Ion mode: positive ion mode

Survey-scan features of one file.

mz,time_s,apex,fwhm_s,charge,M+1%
236.999,6,4.5e3,2,-,-
279.092,9,6.4e3,3,-,-
220.023,10,6.1e3,10,-,-
176.554,10,4.8e3,9,-,-
218.974,12,4.5e3,7,-,-
272.936,13,5.6e3,12,-,-
220.026,13,6.1e3,7,-,-
126.990,13,4.3e3,8,-,-
231.907,14,5.3e3,7,-,-
272.933,14,4.7e3,2,-,-
295.119,16,2.8e4,1,1,11
305.150,16,1.4e4,1,-,-
259.143,16,1.1e4,1,-,-
301.114,16,7.1e3,1,-,-
322.139,16,5.5e3,1,-,-
303.114,16,5.5e3,2,-,-
299.116,16,4.5e3,1,-,-
293.121,16,6.9e3,3,1,11
257.975,16,6.8e3,3,-,-
255.945,17,8.9e3,15,-,-
185.023,17,5.2e3,2,-,-
308.163,17,4.6e3,3,2,36
215.224,18,1.1e4,2,-,-
274.965,18,6.5e3,6,-,-
307.145,18,4.9e3,1,-,-
455.237,18,4.5e3,3,1,23
187.057,18,3.1e4,2,1,16
257.979,18,2.2e4,2,-,-
239.966,18,1.8e4,2,-,-
168.025,18,7.8e3,2,-,-
145.007,18,7.6e3,1,-,-
186.035,18,5.1e3,2,-,-
82.013,18,3.3e4,2,1,13
225.988,18,3.2e4,1,-,-
151.035,18,3.1e4,2,1,18
224.989,18,2.7e4,1,-,-
198.940,18,1.9e4,2,1,17
169.045,18,1.9e4,1,-,-
146.028,18,1.7e4,2,-,-
255.942,18,1.4e4,2,-,-
